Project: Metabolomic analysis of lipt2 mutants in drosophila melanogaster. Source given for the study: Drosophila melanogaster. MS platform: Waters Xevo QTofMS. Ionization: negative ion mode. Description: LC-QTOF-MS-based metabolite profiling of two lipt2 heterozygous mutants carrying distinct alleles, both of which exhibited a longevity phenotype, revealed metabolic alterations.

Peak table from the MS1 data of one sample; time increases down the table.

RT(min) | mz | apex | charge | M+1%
2.90 | 203.082 | 1.4e1 | - | -
2.90 | 219.075 | 1.0e1 | - | -
2.93 | 105.022 | 4.1e0 | - | -
2.95 | 128.964 | 6.1e0 | - | -
2.95 | 203.986 | 3.0e0 | - | -
3.00 | 125.040 | 3.0e0 | - | -
3.01 | 61.017 | 4.1e0 | - | -
3.01 | 72.944 | 3.0e0 | - | -
3.01 | 70.952 | 2.0e0 | - | -
3.03 | 60.017 | 7.1e0 | - | -
3.03 | 242.968 | 6.1e0 | - | -
3.07 | 240.971 | 1.4e1 | - | -
3.11 | 128.959 | 6.1e0 | - | -
3.12 | 128.000 | 3.0e0 | - | -
3.16 | 70.946 | 4.1e0 | - | -
3.17 | 218.005 | 1.2e1 | - | -
3.18 | 204.993 | 3.0e0 | - | -
3.18 | 78.954 | 2.0e0 | - | -
3.19 | 299.076 | 5.1e0 | - | -
3.21 | 168.838 | 4.1e0 | - | -
3.22 | 240.977 | 1.3e1 | - | -
3.22 | 87.045 | 5.1e0 | - | -
3.24 | 128.962 | 7.1e0 | - | -
3.24 | 114.050 | 5.1e0 | - | -
3.26 | 60.015 | 7.1e0 | - | -
3.28 | 72.948 | 3.0e0 | - | -
3.29 | 172.099 | 2.0e0 | - | -
3.31 | 144.976 | 4.1e0 | - | -
3.31 | 187.014 | 4.1e0 | - | -
3.35 | 218.010 | 1.1e1 | - | -
3.36 | 188.975 | 9.8e0 | - | -
3.38 | 114.055 | 4.1e0 | - | -
3.38 | 203.986 | 2.0e0 | - | -
3.39 | 70.942 | 3.0e0 | - | -
3.43 | 118.917 | 1.2e1 | - | -
3.43 | 142.017 | 8.1e0 | - | -
3.43 | 170.837 | 8.1e0 | - | -
3.46 | 105.020 | 2.0e0 | - | -
3.47 | 128.959 | 9.1e0 | - | -
3.51 | 188.970 | 1.1e1 | - | -
3.51 | 114.062 | 5.1e0 | - | -
3.52 | 240.971 | 1.3e1 | - | -
3.52 | 60.021 | 5.3e0 | - | -
3.56 | 142.019 | 1.2e1 | - | -
3.57 | 156.104 | 3.0e0 | - | -
3.58 | 244.970 | 6.6e0 | - | -
3.59 | 96.962 | 4.1e0 | - | -
3.63 | 265.068 | 1.6e1 | - | -
3.63 | 299.002 | 8.1e0 | - | -
3.63 | 117.056 | 5.1e0 | - | -
3.63 | 174.117 | 3.0e0 | - | -
3.65 | 60.017 | 7.7e0 | - | -
3.65 | 170.837 | 6.1e0 | - | -
3.66 | 91.002 | 5.1e0 | - | -
3.68 | 112.034 | 3.0e0 | - | -
3.72 | 89.024 | 8.1e0 | - | -
3.72 | 314.974 | 3.0e0 | - | -
3.73 | 240.968 | 1.6e1 | - | -
3.73 | 188.964 | 7.3e0 | - | -
3.73 | 87.048 | 3.0e0 | - | -
3.75 | 228.947 | 3.0e0 | - | -
3.77 | 103.042 | 4.1e0 | - | -
3.78 | 134.867 | 1.0e1 | - | -
3.78 | 105.013 | 3.0e0 | - | -
3.80 | 132.871 | 3.0e0 | - | -
3.81 | 299.006 | 8.4e0 | - | -
3.81 | 192.958 | 4.1e0 | - | -
3.81 | 143.027 | 3.0e0 | - | -
3.85 | 188.970 | 1.0e1 | - | -
3.85 | 206.976 | 2.0e0 | - | -
3.86 | 138.865 | 3.0e0 | - | -
3.87 | 89.020 | 5.1e0 | - | -
3.88 | 116.970 | 7.1e0 | - | -
3.88 | 60.020 | 4.3e0 | - | -
3.89 | 220.082 | 3.0e0 | - | -
3.91 | 162.037 | 1.5e1 | - | -
3.91 | 87.044 | 5.1e0 | - | -
3.93 | 142.017 | 1.5e1 | - | -
3.98 | 115.004 | 9.1e0 | - | -
3.99 | 182.964 | 6.1e0 | - | -
3.99 | 114.060 | 4.1e0 | - | -
4.00 | 60.015 | 8.1e0 | - | -
4.00 | 226.956 | 3.0e0 | - | -
4.01 | 128.012 | 6.1e0 | - | -
4.01 | 70.946 | 2.0e0 | - | -
4.02 | 73.025 | 5.1e0 | - | -
4.05 | 105.018 | 5.1e0 | - | -
4.09 | 71.015 | 1.1e1 | - | -
4.09 | 122.024 | 1.0e1 | - | -
4.09 | 601.075 | 9.1e0 | - | -
4.10 | 240.969 | 1.3e1 | - | -
4.12 | 96.965 | 9.1e0 | - | -
4.12 | 87.008 | 7.1e0 | - | -
4.12 | 61.019 | 3.0e0 | - | -
4.16 | 142.017 | 1.1e1 | - | -
4.16 | 125.040 | 3.0e0 | - | -
4.17 | 155.006 | 3.0e0 | - | -
4.20 | 299.011 | 7.1e0 | - | -
4.20 | 87.046 | 6.5e0 | - | -
4.22 | 168.836 | 4.1e0 | - | -
4.22 | 70.943 | 3.0e0 | - | -
4.22 | 103.041 | 3.0e0 | - | -
4.23 | 223.018 | 3.0e0 | - | -
4.25 | 115.004 | 4.1e0 | - | -
4.25 | 72.947 | 3.0e0 | - | -
4.29 | 87.048 | 6.7e0 | - | -
4.31 | 240.969 | 1.6e1 | - | -
4.33 | 128.956 | 5.1e0 | - | -
4.34 | 157.998 | 5.1e0 | - | -
4.35 | 60.019 | 7.1e0 | - | -
4.35 | 201.026 | 7.1e0 | - | -
4.35 | 144.967 | 3.0e0 | - | -
4.35 | 99.044 | 3.0e0 | - | -
4.36 | 132.944 | 3.0e0 | - | -
4.38 | 128.960 | 1.1e1 | - | -
4.40 | 170.835 | 7.1e0 | - | -
4.41 | 171.069 | 5.1e0 | - | -
4.43 | 87.043 | 7.1e0 | - | -
4.43 | 102.958 | 3.0e0 | - | -
4.45 | 191.093 | 3.0e0 | - | -
4.51 | 243.966 | 3.0e0 | - | -
4.52 | 161.046 | 1.3e1 | - | -
4.54 | 125.035 | 6.0e0 | - | -
4.54 | 72.947 | 3.0e0 | - | -
4.55 | 89.024 | 9.1e0 | - | -
4.55 | 60.016 | 6.7e0 | - | -
4.57 | 156.104 | 2.0e0 | - | -
4.58 | 142.023 | 1.1e1 | - | -
4.62 | 218.005 | 1.3e1 | - | -
4.63 | 96.961 | 8.1e0 | - | -
4.69 | 60.014 | 8.1e0 | - | -
4.70 | 244.968 | 7.1e0 | - | -
4.71 | 242.031 | 1.0e1 | - | -
4.72 | 256.043 | 1.2e1 | - | -
4.72 | 112.041 | 6.1e0 | - | -
4.72 | 78.959 | 2.0e0 | - | -
4.73 | 99.047 | 3.0e0 | - | -
4.76 | 89.022 | 5.9e0 | - | -
4.77 | 188.973 | 1.2e1 | - | -
4.78 | 118.922 | 4.1e0 | - | -
4.79 | 242.960 | 1.0e1 | - | -
4.85 | 240.972 | 1.5e1 | - | -
4.85 | 60.018 | 7.7e0 | - | -
4.85 | 244.963 | 6.1e0 | - | -
4.86 | 240.965 | 1.1e1 | - | -
4.87 | 166.995 | 1.0e1 | - | -
4.87 | 299.008 | 5.1e0 | - | -
4.87 | 120.036 | 3.0e0 | - | -
4.90 | 72.942 | 3.0e0 | - | -
4.91 | 129.018 | 1.1e1 | - | -
4.91 | 87.041 | 1.1e1 | - | -
4.91 | 184.056 | 1.1e1 | - | -
4.91 | 133.014 | 6.1e0 | - | -
4.92 | 168.838 | 1.3e1 | - | -
4.92 | 174.827 | 1.0e1 | - | -
4.92 | 212.982 | 8.1e0 | - | -
4.92 | 73.028 | 4.1e0 | - | -
4.93 | 161.079 | 5.1e0 | - | -
4.94 | 70.946 | 4.1e0 | - | -
4.96 | 128.956 | 5.8e0 | - | -
4.96 | 99.045 | 3.0e0 | - | -
4.99 | 275.012 | 9.1e0 | - | -
5.00 | 96.963 | 1.3e1 | - | -
5.01 | 128.962 | 5.1e0 | - | -
5.01 | 104.955 | 3.0e0 | - | -
5.03 | 142.020 | 1.6e1 | - | -
5.04 | 145.051 | 8.1e0 | - | -
5.04 | 87.044 | 7.1e0 | - | -
5.04 | 78.952 | 2.0e0 | - | -
5.05 | 484.955 | 1.5e1 | - | -
5.05 | 158.995 | 6.1e0 | - | -
5.05 | 614.100 | 5.1e0 | - | -
5.06 | 284.988 | 3.0e0 | - | -
5.08 | 102.960 | 5.1e0 | - | -
5.10 | 78.962 | 3.0e0 | - | -
5.11 | 191.093 | 8.1e0 | - | -
5.11 | 195.048 | 3.0e0 | - | -
5.12 | 168.835 | 1.6e1 | - | -
5.12 | 98.955 | 9.7e0 | - | -
5.12 | 60.016 | 9.1e0 | - | -
5.12 | 115.001 | 7.8e0 | - | -
5.12 | 89.023 | 7.5e0 | - | -
5.12 | 70.948 | 5.1e0 | - | -
5.12 | 164.946 | 4.1e0 | - | -
5.12 | 614.114 | 3.0e0 | - | -
5.13 | 184.060 | 3.0e0 | - | -
5.14 | 101.025 | 4.1e0 | - | -
5.16 | 222.944 | 5.1e0 | - | -
5.21 | 124.005 | 8.1e0 | - | -
5.22 | 240.970 | 1.4e1 | - | -
5.23 | 128.955 | 6.1e0 | - | -
5.23 | 144.068 | 2.0e0 | - | -
5.25 | 218.005 | 1.0e1 | - | -
5.25 | 219.006 | 5.1e0 | - | -
5.26 | 142.024 | 1.1e1 | - | -
5.26 | 120.036 | 7.1e0 | - | -
5.26 | 223.018 | 6.1e0 | - | -
5.28 | 201.017 | 5.1e0 | - | -
5.29 | 129.019 | 4.1e0 | - | -
5.32 | 634.117 | 1.0e1 | - | -
